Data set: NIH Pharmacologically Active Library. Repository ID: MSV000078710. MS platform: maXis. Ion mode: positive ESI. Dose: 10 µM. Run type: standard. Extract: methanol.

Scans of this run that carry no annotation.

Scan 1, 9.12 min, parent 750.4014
m/z 44.9721 [294], 108.9721 [253], 235.0143 [514], 236.0203 [415], 315.0599 [245], 327.3358 [245], 331.1450 [328], 333.0576 [319], 387.2017 [402], 388.2212 [328], 431.1104 [257], 447.1514 [365], 471.1535 [265], 489.1827 [241], 505.1908 [245], 521.2247 [357], 523.2168 [232], 537.3969 [344], 631.4207 [390], 632.4304 [365], 637.2733 [315], 639.2906 [286], 653.3317 [581], 654.3033 [282], 655.3073 [249], 661.3244 [249], 693.3484 [2314], 694.3521 [1560], 695.3450 [883], 696.3411 [572], 697.3641 [290], 709.3804 [9999], 710.3831 [6572], 711.3787 [6562], 712.3797 [1858], 713.3846 [386]

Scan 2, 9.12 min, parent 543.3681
m/z 116.9309 [2524], 134.9378 [4465], 159.0212 [2427], 162.9349 [4853], 164.9297 [9999], 164.9512 [2379], 167.0362 [2330], 167.1724 [2717], 177.9511 [2573], 180.9464 [3786], 183.9422 [2379], 190.9302 [3349], 192.9498 [2330], 202.9738 [2379], 203.0263 [2573], 216.9803 [5727], 219.0001 [3737], 220.9895 [4174], 224.9909 [4611], 228.9821 [2330], 230.9930 [5434], 233.9969 [3737], 234.9564 [3591], 235.0088 [3108], 252.9684 [3349], 275.0557 [3154], 284.2761 [2475], 329.1106 [7328], 330.1109 [4028], 331.0992 [3108], 331.2692 [2524], 363.1638 [2427], 405.1437 [2330], 440.1291 [2379], 540.3923 [7280], 541.3999 [4951]

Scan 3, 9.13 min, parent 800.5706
m/z 162.9378 [1933], 164.9335 [2242], 180.9458 [2448], 182.9436 [2113], 192.9626 [2319], 202.9709 [2680], 216.9806 [2527], 218.9916 [3479], 220.9832 [2705], 222.9916 [2268], 234.9578 [3506], 249.0127 [2087], 261.0464 [2268], 273.0442 [1933], 329.1102 [5000], 331.1014 [5234], 375.1882 [2217], 405.1343 [1959], 439.1324 [2217], 459.2800 [3169], 460.7785 [2191], 509.1501 [3479], 510.1502 [2319], 537.4009 [4846], 543.3779 [8993], 543.8740 [9379], 544.3699 [9999], 544.8644 [4741], 677.3391 [5102], 678.3531 [2937], 679.3338 [2732], 749.3596 [5517], 750.3700 [3659], 751.3635 [5952], 753.3377 [3015], 754.3930 [2087]

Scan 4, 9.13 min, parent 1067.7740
m/z 98.0234 [376], 110.9255 [368], 175.1530 [359], 220.0859 [410], 226.9446 [359], 234.9905 [385], 263.2025 [633], 274.2680 [496], 313.0514 [505], 313.1808 [4492], 314.1762 [1027], 315.1548 [496], 384.8129 [376], 423.2286 [359], 465.2131 [359], 506.3393 [393], 516.4122 [376], 519.5878 [393], 519.9054 [376], 534.6859 [368], 537.3878 [1874], 538.3876 [573], 539.3856 [496], 550.8782 [513], 551.4068 [795], 551.8805 [488], 552.1870 [359], 552.3579 [479], 552.4165 [915], 552.8701 [453], 553.0386 [659], 553.3832 [9999], 553.4625 [599], 554.3829 [3481], 555.3801 [1933], 557.3654 [368]

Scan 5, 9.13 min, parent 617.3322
m/z 146.9433 [785], 162.9369 [1095], 164.9283 [1023], 164.9640 [809], 168.9369 [1297], 180.9481 [1643], 186.9519 [833], 188.9875 [1750], 198.1609 [785], 202.9707 [976], 204.9588 [869], 208.9632 [881], 216.9829 [1036], 218.9940 [1155], 220.9901 [1107], 222.9498 [1369], 224.9412 [845], 232.9919 [964], 233.9969 [809], 236.9519 [738], 240.9594 [9999], 242.9571 [2309], 247.0267 [774], 260.0364 [976], 327.0890 [726], 329.1076 [1548], 331.1009 [1726], 331.1266 [988], 403.1387 [904], 409.1492 [2727], 410.1433 [702], 411.1442 [857], 490.6572 [714], 577.3309 [3488], 578.3410 [1250], 579.3337 [2024]

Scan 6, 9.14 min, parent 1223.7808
m/z 66.9433 [284], 170.9299 [274], 212.8936 [307], 240.9584 [781], 241.9604 [242], 242.9553 [651], 303.9552 [251], 347.4116 [279], 365.1997 [228], 409.1453 [1766], 410.1490 [730], 411.1461 [809], 412.3826 [232], 450.6934 [223], 465.6511 [237], 517.7520 [256], 519.6603 [279], 537.3938 [530], 538.4075 [558], 539.9964 [237], 554.2515 [260], 577.2405 [265], 577.3333 [9999], 578.1245 [279], 578.3351 [2849], 579.3327 [5180], 580.3348 [1339], 581.3272 [576], 618.3943 [242], 709.1626 [251], 709.3827 [2450], 710.3901 [1534], 711.3823 [1255], 712.3746 [828], 713.3887 [349], 971.6088 [228]

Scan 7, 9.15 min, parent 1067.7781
m/z 123.0107 [361], 143.0165 [506], 156.8976 [269], 233.1666 [401], 245.8409 [302], 249.8548 [309], 263.1977 [539], 264.2042 [283], 272.7278 [276], 293.1742 [269], 313.1810 [4375], 314.1838 [651], 315.1788 [434], 383.1783 [434], 432.7613 [289], 456.8118 [276], 467.2538 [335], 537.3977 [2142], 538.3939 [848], 539.3930 [440], 540.3931 [276], 544.3871 [309], 546.3613 [315], 550.1035 [302], 551.0843 [276], 551.3502 [328], 551.3895 [545], 551.8601 [296], 552.3918 [1064], 552.8749 [434], 553.3832 [9999], 553.8632 [335], 554.3865 [2588], 555.3848 [1622], 556.3720 [539], 573.3389 [348]

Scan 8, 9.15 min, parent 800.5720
m/z 162.9320 [2190], 180.9442 [2646], 194.9215 [1970], 204.9834 [1953], 208.9771 [1752], 216.9861 [3523], 218.9969 [3630], 220.9850 [2810], 222.9905 [2043], 231.0118 [1825], 233.0126 [2517], 234.9585 [4360], 245.0203 [2007], 261.0406 [1916], 273.0466 [2007], 329.1094 [7372], 330.1145 [2973], 331.1051 [3523], 376.1836 [2390], 403.1456 [2773], 405.1402 [1916], 459.2780 [1916], 460.7627 [1623], 509.1442 [2756], 511.1492 [1588], 537.3970 [2756], 543.3715 [9999], 543.8773 [7792], 544.3688 [5839], 544.8698 [2573], 545.3726 [1970], 677.3401 [3103], 678.3458 [1970], 749.3563 [9892], 750.3597 [3047], 751.3555 [3723]

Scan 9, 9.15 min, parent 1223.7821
m/z 89.0104 [234], 178.9323 [177], 240.9599 [944], 242.9553 [377], 243.7762 [170], 243.9630 [196], 250.1506 [159], 304.2609 [159], 306.8926 [196], 409.1446 [2118], 410.1509 [351], 411.1421 [1797], 412.1532 [374], 464.6599 [174], 475.0097 [170], 476.1382 [189], 486.0788 [174], 495.7365 [174], 508.9299 [162], 537.3969 [370], 540.0894 [189], 549.2635 [193], 577.3332 [9999], 578.3373 [3081], 579.2215 [166], 579.3332 [6484], 580.0121 [174], 580.3315 [1661], 581.3392 [472], 619.3802 [181], 693.3248 [411], 709.3781 [2524], 710.3868 [898], 711.3744 [1465], 712.3791 [796], 713.3790 [313]

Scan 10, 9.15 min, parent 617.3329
m/z 101.1317 [1348], 134.9402 [1631], 162.9366 [2805], 168.9401 [1631], 180.9445 [3391], 182.9449 [2261], 186.9452 [2217], 194.9326 [1761], 202.9585 [1673], 216.9801 [1543], 218.9738 [2695], 218.9967 [1434], 230.9983 [2347], 233.0101 [2174], 234.9907 [1391], 236.9791 [1609], 240.9590 [9999], 241.9587 [1543], 242.9580 [4716], 247.0256 [1848], 260.0431 [1935], 261.0349 [1456], 275.0632 [1739], 287.0566 [1522], 289.0691 [1565], 329.1054 [4087], 330.1091 [1804], 403.1269 [1391], 409.1475 [3325], 411.1461 [2413], 569.3032 [1522], 571.3175 [1739], 577.3338 [6132], 578.3331 [1369], 579.3270 [1500], 580.3323 [2174]

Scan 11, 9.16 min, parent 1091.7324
m/z 121.8479 [334], 127.9332 [306], 143.0168 [531], 153.1679 [306], 170.9284 [347], 186.9461 [402], 207.7874 [374], 216.9057 [340], 226.9548 [300], 238.9001 [340], 240.9593 [2307], 241.9702 [300], 242.9576 [524], 254.9966 [313], 313.0693 [361], 314.8397 [374], 343.3394 [361], 380.6701 [368], 408.8499 [313], 409.1463 [2192], 410.1486 [864], 411.1460 [2137], 412.1453 [361], 455.7829 [313], 458.9499 [395], 467.3496 [320], 528.7567 [320], 537.3819 [490], 574.0262 [327], 577.3333 [9999], 578.3353 [3296], 579.3329 [5175], 580.3354 [2116], 581.3259 [511], 620.3367 [300], 911.4780 [347]

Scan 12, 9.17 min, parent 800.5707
m/z 162.9360 [3784], 180.9462 [5278], 218.9978 [3410], 224.9908 [1642], 231.0039 [2120], 234.9608 [2578], 235.0078 [1642], 235.9591 [1662], 245.0136 [1684], 247.0276 [2597], 252.9653 [1684], 261.0490 [1892], 275.0601 [1809], 289.0762 [1726], 329.1081 [6342], 331.1063 [2910], 403.1455 [2683], 423.1563 [1662], 459.2838 [3388], 459.7805 [4138], 460.2784 [2536], 460.7681 [1809], 509.1635 [2639], 511.1487 [3159], 537.3945 [2412], 543.3705 [9999], 543.8704 [6093], 544.3740 [9750], 544.8665 [2307], 605.3342 [2037], 677.3407 [5590], 678.3377 [1684], 679.3354 [3576], 749.3611 [5615], 750.3684 [4074], 751.3622 [5922]

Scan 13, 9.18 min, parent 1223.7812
m/z 90.9988 [176], 168.9364 [268], 222.9498 [254], 240.9613 [934], 242.9591 [931], 243.9607 [183], 298.8623 [205], 321.0542 [180], 395.3485 [180], 398.1991 [194], 404.2151 [198], 409.1461 [2240], 410.1498 [525], 411.1468 [515], 412.1493 [286], 413.1418 [180], 449.1421 [198], 537.3951 [339], 537.5026 [176], 538.4037 [346], 571.6828 [176], 577.2297 [314], 577.3333 [9999], 577.4661 [212], 578.3392 [4433], 579.2602 [180], 579.3345 [5810], 580.3355 [1555], 581.3347 [293], 582.4070 [194], 693.3573 [296], 709.3821 [2920], 710.3793 [1153], 711.3823 [1534], 712.3855 [561], 713.3934 [187]

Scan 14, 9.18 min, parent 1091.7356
m/z 112.9367 [238], 117.0882 [249], 143.0180 [476], 158.9671 [310], 240.9578 [3095], 241.9565 [399], 242.9560 [1772], 243.8882 [244], 243.9637 [349], 244.9586 [299], 283.1333 [255], 308.2144 [282], 327.6858 [244], 329.2149 [332], 331.2299 [244], 347.1970 [227], 393.1946 [233], 409.1470 [3034], 410.1508 [1091], 411.1397 [1290], 412.1395 [548], 429.1339 [305], 537.4122 [371], 543.3696 [277], 545.8580 [288], 577.3358 [9999], 577.4873 [249], 578.3383 [4148], 579.0734 [233], 579.3344 [4799], 579.4087 [233], 580.3376 [1904], 581.3394 [598], 591.5643 [238], 605.3339 [260], 1056.6923 [233]

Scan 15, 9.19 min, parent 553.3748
m/z 112.0458 [2101], 136.9569 [1963], 162.9355 [2192], 178.1664 [2101], 180.9401 [1781], 187.1585 [1918], 200.1441 [1918], 204.0431 [1918], 218.9924 [2237], 225.1613 [1781], 231.7859 [2192], 234.9938 [1826], 235.9599 [1826], 252.9602 [1872], 263.1927 [2009], 264.2097 [1918], 269.2351 [1963], 273.0533 [1918], 277.1534 [2512], 282.2230 [1872], 298.3325 [3195], 312.1740 [2146], 313.1810 [9999], 314.1832 [3425], 315.1819 [3608], 332.1323 [1918], 389.2654 [1963], 390.4680 [2101], 403.8468 [1781], 406.1620 [1872], 439.2072 [2282], 516.3812 [2420], 550.6397 [2968], 551.3761 [2054], 551.6307 [1918], 553.3789 [2693]

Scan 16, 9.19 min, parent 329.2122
m/z 77.0238 [2478], 98.9736 [3930], 116.9302 [5341], 116.9816 [2478], 118.9245 [4231], 118.9444 [3803], 131.9673 [2522], 132.9164 [3332], 134.9422 [5214], 136.1359 [2307], 136.9362 [3205], 141.0659 [2478], 142.9491 [2307], 144.0125 [3974], 144.9374 [3205], 146.9375 [5468], 148.9353 [2392], 159.9866 [2522], 162.9353 [8202], 163.9394 [3589], 164.9350 [3930], 168.0513 [2350], 180.9462 [9999], 182.9416 [8373], 184.0537 [3632], 202.9660 [2990], 204.9784 [3161], 216.9292 [2522], 216.9850 [4658], 219.0012 [2392], 222.9752 [2990], 229.1179 [2392], 230.9946 [2863], 236.9549 [3889], 258.0186 [2522], 287.0595 [2734]

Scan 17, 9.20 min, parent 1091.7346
m/z 78.9201 [319], 143.0146 [548], 161.0346 [274], 189.9325 [287], 209.9189 [274], 233.1302 [280], 240.9606 [2446], 242.9543 [1363], 263.0980 [287], 291.9146 [300], 306.8953 [470], 329.2223 [568], 351.6648 [280], 379.3510 [307], 385.1765 [339], 408.1982 [287], 409.1451 [3803], 410.1506 [685], 411.0826 [274], 411.1477 [1734], 411.2360 [417], 413.1502 [294], 432.2150 [319], 442.8647 [326], 444.8817 [267], 491.8356 [378], 525.3115 [365], 537.3951 [437], 560.5443 [352], 572.1537 [274], 577.3349 [9999], 577.6897 [287], 578.3399 [3144], 579.3349 [6484], 580.3358 [2590], 581.3317 [515]

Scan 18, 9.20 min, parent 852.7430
m/z 89.0029 [2241], 115.0041 [1681], 122.9600 [1767], 125.1012 [1982], 142.9753 [2112], 143.0168 [9999], 144.0192 [2759], 145.0098 [2198], 161.0247 [1723], 163.1389 [2457], 168.9737 [1853], 182.9375 [1723], 200.8712 [1681], 212.1858 [1638], 255.2510 [2026], 258.9530 [1940], 265.1391 [2328], 277.3291 [2198], 282.2898 [2500], 303.3000 [2156], 321.3161 [1810], 329.2108 [3188], 330.1221 [1681], 331.2052 [3576], 337.0990 [1897], 338.1151 [1767], 338.3346 [2026], 338.3572 [1810], 515.3143 [2241], 516.4083 [2156], 537.3855 [1940], 537.4113 [1853], 543.8520 [2156], 787.3973 [2156], 803.7846 [1940], 850.0898 [2241]

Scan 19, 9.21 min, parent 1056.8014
m/z 369.2127 [102], 537.3942 [9667], 538.3979 [9999], 539.3959 [4838], 540.3965 [1498], 541.3962 [391], 543.3699 [403], 543.8722 [245], 544.3690 [230], 544.8662 [237]

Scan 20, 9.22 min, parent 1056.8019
m/z 371.2043 [109], 537.3934 [9809], 538.3961 [9999], 539.3961 [5029], 540.3953 [1442], 541.3959 [389], 542.3817 [110], 543.3700 [304], 543.8721 [298], 544.3702 [297], 545.3659 [118]

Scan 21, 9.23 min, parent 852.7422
m/z 89.0078 [1788], 115.0214 [1950], 115.9063 [1666], 135.1149 [1504], 143.0163 [9999], 144.0167 [1992], 145.0133 [2683], 161.0226 [3171], 161.0386 [2805], 163.1232 [1950], 186.1356 [1504], 199.0554 [1626], 203.1537 [1992], 216.9832 [2561], 261.2604 [1870], 274.9305 [1950], 292.0873 [1463], 302.8766 [1788], 321.3075 [2073], 329.2110 [2398], 337.0976 [1544], 338.3394 [2154], 339.3047 [2276], 339.3387 [3332], 340.3725 [1626], 373.6882 [2073], 442.1434 [1788], 525.3148 [1788], 527.3559 [1666], 537.3877 [2439], 537.4363 [1626], 538.3916 [1788], 543.3773 [2602], 651.9848 [1423], 678.3535 [1830], 755.5156 [1788]

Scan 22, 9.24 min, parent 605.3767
m/z 131.9440 [1654], 133.1006 [2218], 144.9227 [1428], 162.9382 [2256], 180.9479 [3383], 190.9674 [1730], 191.9203 [2030], 194.9265 [3383], 195.0682 [1390], 195.9337 [2142], 202.9635 [1804], 208.9810 [1578], 216.9930 [1616], 218.9939 [1354], 222.9902 [1354], 231.0010 [1692], 234.9577 [1918], 247.0246 [1466], 252.9658 [1390], 270.9352 [1880], 293.9269 [2106], 312.1393 [1692], 318.1779 [1466], 319.2439 [1730], 329.1056 [1390], 331.1055 [1354], 407.1842 [1354], 414.0082 [1390], 421.1666 [1654], 498.7220 [1466], 503.3330 [1766], 537.3906 [9999], 538.3943 [4172], 553.3605 [2218], 572.3424 [1842], 603.3924 [1692]

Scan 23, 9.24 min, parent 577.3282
m/z 103.0196 [1421], 104.9987 [1913], 117.0576 [1257], 128.9343 [1421], 168.9369 [4043], 170.9296 [2568], 186.9456 [4699], 187.8529 [1529], 188.9429 [1694], 196.9380 [1529], 204.0112 [2458], 219.0326 [1202], 222.9500 [1748], 226.9831 [2568], 240.9574 [9999], 241.9626 [4480], 242.7882 [2732], 242.9619 [1093], 244.7958 [1529], 270.1397 [1584], 279.1975 [1038], 313.2022 [1803], 340.2915 [1311], 355.1739 [2076], 387.2053 [1858], 409.1481 [3442], 410.1497 [2131], 411.1705 [2131], 469.7653 [1421], 525.6475 [1147], 535.3939 [1968], 539.3711 [2186], 556.3564 [1694], 574.3823 [1584], 575.4600 [1639], 577.3307 [2788]

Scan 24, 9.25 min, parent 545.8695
m/z 141.0229 [3396], 149.9307 [3642], 150.9193 [3457], 162.9340 [9198], 164.9307 [8334], 179.0862 [3147], 180.9446 [6664], 182.9379 [9013], 195.0738 [3271], 202.9676 [6171], 210.9688 [3457], 216.9807 [9999], 219.0009 [6606], 222.9866 [7470], 224.9903 [3642], 231.0024 [5556], 232.9941 [3828], 234.9545 [3950], 238.9517 [3210], 245.0160 [3457], 261.0476 [3828], 273.0378 [3518], 287.8472 [3210], 289.0727 [3086], 314.0693 [3271], 329.1106 [9198], 331.1084 [4628], 332.0968 [3271], 332.1276 [3210], 333.1477 [3210], 340.9713 [5556], 349.1418 [3518], 403.1373 [6235], 404.1432 [3642], 499.4200 [3396], 509.1668 [4321]

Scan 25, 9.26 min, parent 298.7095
m/z 107.0461 [1970], 110.9745 [4531], 110.9924 [2710], 116.9737 [2463], 119.0515 [2217], 126.9496 [4384], 127.9508 [2512], 130.9764 [2118], 144.9626 [9999], 146.9926 [2069], 162.9751 [4729], 164.9790 [1970], 166.0109 [2561], 178.0091 [1970], 180.9810 [2561], 182.9773 [1970], 192.8589 [2217], 198.9704 [2807], 201.0106 [5566], 202.8530 [3596], 203.0032 [2168], 208.1657 [2265], 211.0271 [2069], 211.1283 [2168], 216.9823 [4336], 218.9678 [2020], 219.0119 [5517], 220.0087 [2905], 221.0106 [3300], 234.9229 [2905], 234.9870 [2364], 237.0295 [1970], 241.1442 [2118], 253.0006 [2364], 255.2025 [2217], 262.1844 [2265]

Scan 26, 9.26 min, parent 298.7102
m/z 58.0812 [1629], 110.9757 [3579], 111.0640 [1725], 113.9201 [1693], 123.8753 [1373], 126.9516 [7826], 127.9579 [1406], 128.9868 [4152], 138.9869 [2907], 140.9122 [1501], 144.9635 [9999], 146.9606 [1470], 146.9982 [2715], 157.0571 [1725], 162.9743 [3769], 163.9380 [1533], 166.9641 [1470], 169.0874 [1629], 170.0567 [1565], 182.9801 [1501], 184.0131 [1598], 198.1238 [1756], 198.9759 [4760], 201.0044 [2588], 211.0969 [1693], 216.9814 [6166], 217.9739 [1406], 218.9909 [2236], 227.9893 [1470], 234.9964 [4472], 235.9496 [1406], 240.9872 [1501], 259.9820 [1661], 271.1357 [1789], 279.1848 [1501], 283.1464 [1661]

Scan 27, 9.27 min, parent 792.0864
m/z 113.1376 [687], 137.8714 [676], 216.9845 [2866], 217.0199 [829], 234.9999 [2132], 238.9861 [995], 282.0996 [1066], 366.1974 [1599], 366.6963 [1244], 367.1942 [1197], 385.1715 [4065], 386.1735 [1161], 387.1698 [853], 387.2076 [782], 395.0110 [877], 403.1807 [2002], 404.1787 [865], 405.1994 [758], 450.2891 [5390], 450.7909 [3425], 451.2921 [711], 451.7957 [770], 452.8088 [735], 491.1971 [1055], 534.2673 [723], 534.3871 [9999], 534.8196 [687], 534.8881 [5854], 535.3807 [3235], 535.8817 [1149], 536.3909 [746], 563.2064 [948], 659.3834 [1694], 731.3918 [4289], 732.3925 [829], 733.3909 [1445]

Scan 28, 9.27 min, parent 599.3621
m/z 48.0766 [963], 110.9696 [1078], 118.9563 [1009], 125.0855 [1445], 126.9499 [1169], 144.9630 [6420], 145.9742 [1009], 148.0724 [1124], 157.9838 [963], 162.9730 [4633], 165.9677 [986], 180.9841 [1881], 195.0575 [1055], 198.9758 [1628], 202.1057 [986], 208.9969 [1238], 216.9860 [6513], 217.9864 [1858], 218.9771 [986], 234.9946 [5986], 236.9841 [1009], 238.9861 [986], 243.1659 [1582], 253.0045 [1009], 254.0037 [1078], 288.9160 [1009], 359.1630 [1903], 370.1306 [1055], 385.1098 [1445], 385.1726 [9999], 386.1717 [1766], 403.1841 [6674], 404.1847 [1675], 405.2196 [986], 577.3497 [1078], 599.3595 [4472]

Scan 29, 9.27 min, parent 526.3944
m/z 49.0293 [1250], 128.9860 [2563], 130.9881 [1468], 138.9861 [1875], 146.9994 [1531], 148.8096 [1374], 172.9893 [1312], 182.9950 [1875], 184.9863 [1282], 201.0053 [8344], 202.0077 [3000], 203.0069 [1312], 206.1551 [1843], 219.0158 [9999], 220.0298 [2749], 221.0175 [1468], 237.0282 [2812], 238.0316 [1374], 277.1135 [1562], 312.8085 [1250], 351.8815 [1344], 369.1889 [1374], 371.1890 [2406], 384.8716 [1406], 387.2062 [3750], 405.2133 [5751], 405.2596 [1750], 408.2582 [1438], 443.2204 [1843], 456.6797 [1813], 459.8967 [1999], 460.2425 [1438], 474.8619 [1312], 475.2101 [2156], 477.1982 [2624], 491.3939 [1344]

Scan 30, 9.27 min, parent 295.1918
m/z 66.9955 [2008], 98.9617 [1410], 110.9769 [3332], 126.9522 [8246], 126.9759 [1196], 141.8991 [1282], 144.9660 [9999], 145.0868 [1282], 145.9680 [1410], 146.9580 [1324], 147.9877 [1922], 155.9664 [1623], 158.9259 [769], 162.9687 [2734], 165.1098 [470], 166.8638 [812], 172.1134 [1239], 180.8864 [1153], 183.0666 [1752], 186.9179 [1538], 198.9731 [6967], 199.0024 [1068], 201.0065 [2264], 204.9395 [1538], 214.9022 [2350], 216.9858 [3418], 217.9298 [641], 234.9952 [7992], 236.2646 [384], 239.1369 [2136], 243.1704 [2051], 244.1708 [1324], 250.9349 [1752], 253.0107 [1239], 261.1707 [1837], 271.1521 [1965]
